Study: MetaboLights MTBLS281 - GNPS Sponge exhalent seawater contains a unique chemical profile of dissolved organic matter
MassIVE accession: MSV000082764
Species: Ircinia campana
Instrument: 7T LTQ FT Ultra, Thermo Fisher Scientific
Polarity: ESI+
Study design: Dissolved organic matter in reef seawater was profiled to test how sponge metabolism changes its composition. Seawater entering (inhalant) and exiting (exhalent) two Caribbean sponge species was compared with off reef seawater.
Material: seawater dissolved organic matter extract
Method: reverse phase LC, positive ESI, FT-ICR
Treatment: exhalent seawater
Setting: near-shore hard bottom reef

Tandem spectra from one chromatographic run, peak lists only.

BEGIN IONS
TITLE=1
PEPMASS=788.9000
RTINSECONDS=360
321.191 143
365.026 94
456.354 80
491.223 74
511.142 106
522.950 88
524.303 113
539.303 84
568.236 186
646.228 79
692.105 95
726.313 71
728.806 83
730.086 71
744.020 76
744.591 123
752.314 199
753.208 186
760.532 74
770.140 999
771.048 432
779.279 195
END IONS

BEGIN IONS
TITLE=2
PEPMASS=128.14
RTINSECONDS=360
71.934 184
73.904 185
81.899 59
82.957 692
86.070 716
86.905 23
100.005 83
100.946 97
109.946 202
110.973 999
END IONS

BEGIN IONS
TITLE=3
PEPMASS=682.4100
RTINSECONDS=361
257.225 47
350.430 41
372.089 59
467.042 44
521.492 51
530.000 51
591.162 44
602.310 99
610.988 45
619.993 49
627.880 122
636.095 104
638.243 238
639.266 41
641.663 46
646.367 215
647.070 123
650.112 91
651.917 48
664.172 999
665.182 347
673.864 104
END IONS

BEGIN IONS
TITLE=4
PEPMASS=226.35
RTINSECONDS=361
73.921 42
124.969 34
138.041 46
150.000 160
152.061 39
164.037 40
168.033 46
170.194 32
180.002 130
180.898 41
182.042 73
183.211 57
184.088 67
184.810 45
190.074 35
193.890 44
198.038 118
199.071 95
199.771 36
208.006 999
208.955 259
217.079 32
END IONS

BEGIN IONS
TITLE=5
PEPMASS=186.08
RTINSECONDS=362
59.916 30
98.119 30
123.973 22
125.980 351
126.977 64
127.922 36
137.997 70
140.027 108
141.152 42
141.939 122
144.025 322
144.866 51
154.087 72
158.031 106
168.070 999
168.942 79
END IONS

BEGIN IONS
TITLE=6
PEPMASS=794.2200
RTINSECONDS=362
386.311 84
400.231 63
402.229 106
569.071 82
573.190 113
585.057 85
588.244 69
702.198 84
705.350 81
712.898 82
714.299 114
731.305 87
732.531 201
740.158 83
749.700 319
750.353 137
758.111 250
758.719 102
762.076 66
775.369 95
776.128 999
777.393 141
END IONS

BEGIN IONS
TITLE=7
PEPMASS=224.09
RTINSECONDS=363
87.921 369
88.864 77
115.986 59
129.942 127
131.030 54
131.979 92
148.029 766
149.005 374
150.029 999
158.146 45
164.100 82
164.998 53
178.035 61
179.188 52
179.969 74
181.055 52
181.980 120
182.959 52
196.010 97
205.066 230
206.032 691
206.920 64
END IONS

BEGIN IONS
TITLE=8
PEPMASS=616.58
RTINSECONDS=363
442.417 91
519.230 120
527.153 118
534.359 210
553.026 119
554.308 93
555.055 122
557.257 97
563.170 128
570.240 182
571.047 157
572.237 220
573.264 211
573.802 208
574.534 171
579.963 145
580.916 391
585.062 174
585.867 153
598.066 935
599.187 999
606.967 155
END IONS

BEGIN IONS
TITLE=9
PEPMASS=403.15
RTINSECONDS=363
271.321 28
303.027 23
323.140 54
324.099 25
329.140 40
329.864 40
340.103 29
341.192 62
349.340 24
356.771 41
357.325 42
358.193 52
359.170 150
367.120 106
367.934 45
371.677 36
372.428 34
373.060 26
384.229 118
385.019 999
386.053 326
393.668 94
END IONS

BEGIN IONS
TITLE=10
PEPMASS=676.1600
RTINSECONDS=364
368.286 133
547.204 92
550.246 93
564.226 130
576.027 130
577.505 113
586.312 149
595.170 104
611.944 86
614.302 91
630.306 146
630.998 101
631.654 362
633.321 98
639.417 184
640.332 171
642.935 157
657.188 670
658.174 999
659.107 306
664.112 346
667.731 137
END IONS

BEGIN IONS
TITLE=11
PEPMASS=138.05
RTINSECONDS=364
69.041 39
69.962 24
82.028 113
95.092 32
96.032 999
96.972 179
109.867 461
111.106 56
119.965 378
121.025 252
END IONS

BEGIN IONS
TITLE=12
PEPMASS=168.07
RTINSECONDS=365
84.005 26
96.009 20
97.937 59
108.053 36
108.985 48
110.037 32
111.033 28
112.079 48
123.995 83
124.991 25
125.910 999
127.057 47
135.970 31
137.998 46
139.956 134
149.855 385
151.040 72
END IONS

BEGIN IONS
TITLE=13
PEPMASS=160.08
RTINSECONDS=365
98.071 170
100.004 83
101.893 53
113.985 137
115.157 24
116.152 47
118.161 49
118.864 35
128.037 65
132.078 71
141.988 999
143.003 114
END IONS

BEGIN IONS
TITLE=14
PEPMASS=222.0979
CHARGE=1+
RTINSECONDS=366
69.886 23
87.926 273
115.981 30
129.973 136
146.991 27
147.993 999
158.056 31
162.016 38
179.963 65
204.042 251
END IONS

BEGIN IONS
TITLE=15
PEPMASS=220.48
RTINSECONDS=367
116.067 125
122.139 36
143.058 29
159.938 33
161.071 61
161.970 43
163.069 43
164.067 43
165.011 60
174.221 86
175.107 104
176.138 51
177.109 151
177.981 198
178.995 95
187.932 41
191.961 137
193.149 148
202.022 516
203.069 999
204.101 58
205.051 83
END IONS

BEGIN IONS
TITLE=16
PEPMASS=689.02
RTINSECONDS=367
460.082 108
461.324 103
505.294 79
514.019 80
559.389 89
591.030 95
595.316 119
629.301 73
640.494 276
644.369 92
645.294 210
646.117 114
651.747 81
652.349 106
653.261 249
657.118 91
661.860 126
668.478 104
670.187 761
671.128 999
672.346 232
680.151 137
END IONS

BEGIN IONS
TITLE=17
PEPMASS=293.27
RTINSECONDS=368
128.058 999
130.061 129
205.070 26
206.107 26
219.127 21
220.043 38
221.213 31
231.099 58
232.026 29
233.137 53
233.953 32
247.221 131
248.106 71
249.164 72
250.185 23
251.097 26
257.081 23
258.163 31
261.097 31
265.106 78
275.064 498
276.154 227
END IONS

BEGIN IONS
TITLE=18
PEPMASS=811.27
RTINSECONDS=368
282.266 86
288.827 125
427.454 85
472.399 77
504.930 96
518.372 63
519.346 77
530.207 167
567.284 79
589.826 258
597.821 133
682.142 205
713.545 65
722.006 69
745.085 107
749.076 253
757.423 113
761.201 133
767.071 66
774.905 184
793.162 999
794.313 134
END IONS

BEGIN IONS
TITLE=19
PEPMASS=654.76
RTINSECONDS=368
278.089 65
313.901 57
392.954 58
502.016 56
521.194 52
545.649 78
554.331 67
580.266 68
593.124 64
600.960 71
608.990 66
610.180 198
611.253 135
618.044 109
618.731 98
619.232 115
636.104 999
637.007 613
638.185 299
645.147 86
645.693 187
646.231 52
END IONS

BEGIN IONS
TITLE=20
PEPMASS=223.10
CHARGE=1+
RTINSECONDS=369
69.976 22
87.978 300
89.008 24
116.066 39
130.036 151
130.995 22
146.968 35
148.008 999
149.022 146
158.055 27
161.995 43
179.977 68
204.056 281
205.033 89
END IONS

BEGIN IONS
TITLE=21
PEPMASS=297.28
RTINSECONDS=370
130.059 999
131.131 27
179.206 23
192.084 22
205.171 22
223.074 21
235.262 54
236.192 50
237.107 50
238.093 47
240.996 22
251.218 116
252.103 45
253.068 33
255.046 43
261.128 95
265.086 34
269.066 36
279.088 734
280.111 295
288.784 25
297.281 67
END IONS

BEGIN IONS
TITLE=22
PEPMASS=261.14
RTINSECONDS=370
85.917 243
131.996 999
198.080 74
215.068 91
217.223 61
218.981 293
233.027 38
243.041 307
244.026 431
END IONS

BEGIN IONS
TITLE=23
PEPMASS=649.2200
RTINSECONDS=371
261.000 57
325.037 373
357.323 51
379.206 62
427.696 57
473.819 120
486.945 51
489.113 71
549.608 90
560.446 84
576.554 59
585.727 58
603.218 59
605.192 225
613.136 87
616.241 132
630.326 390
631.137 999
632.315 322
633.295 57
633.802 54
640.104 98
END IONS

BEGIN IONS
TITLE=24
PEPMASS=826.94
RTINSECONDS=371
364.315 252
500.273 420
501.140 221
567.234 476
599.191 216
619.409 237
667.430 362
684.352 345
697.309 254
721.083 182
725.003 316
727.983 176
742.466 312
753.337 626
764.139 286
772.007 345
783.119 855
791.155 255
807.882 999
809.321 940
810.031 494
817.172 251
END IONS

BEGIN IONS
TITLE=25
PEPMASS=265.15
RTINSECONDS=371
119.939 182
166.142 21
179.201 28
191.208 28
201.179 89
204.017 28
204.988 63
207.896 22
209.109 30
219.036 166
221.106 99
222.077 32
229.140 47
233.143 46
237.138 62
247.100 999
247.959 82
END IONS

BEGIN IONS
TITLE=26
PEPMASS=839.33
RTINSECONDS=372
329.067 95
439.312 114
440.057 99
549.511 242
586.407 138
608.110 74
621.202 92
634.413 183
637.155 81
692.194 58
715.293 53
722.823 148
727.145 333
745.100 159
747.323 103
766.669 93
776.248 62
795.358 249
806.949 94
821.156 999
821.780 268
827.814 212
END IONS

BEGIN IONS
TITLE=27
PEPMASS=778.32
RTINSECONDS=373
463.012 169
520.491 88
530.276 133
559.100 92
559.776 170
577.802 111
655.420 99
676.392 174
681.316 75
696.523 116
700.280 109
716.463 149
725.770 123
732.995 88
733.767 123
734.430 294
735.314 78
745.776 159
746.417 104
760.050 999
761.013 169
770.002 98
END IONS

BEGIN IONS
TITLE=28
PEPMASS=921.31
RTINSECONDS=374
411.254 259
447.266 512
559.236 130
637.995 164
658.413 134
735.228 273
758.376 618
762.661 537
790.128 123
803.461 246
838.165 507
840.206 406
847.724 252
859.288 115
866.867 151
876.483 183
877.574 193
886.320 117
899.154 298
899.699 268
902.579 999
903.242 281
END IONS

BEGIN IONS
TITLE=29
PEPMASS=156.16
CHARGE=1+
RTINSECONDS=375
72.904 999
73.889 627
83.973 25
95.914 41
96.952 63
100.020 21
109.887 109
111.853 22
113.008 24
113.955 505
124.109 22
127.984 109
128.955 35
138.004 358
138.928 40
END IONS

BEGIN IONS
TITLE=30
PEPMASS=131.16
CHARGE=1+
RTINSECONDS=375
56.899 190
73.895 999
74.943 767
84.888 38
89.900 109
113.921 91
END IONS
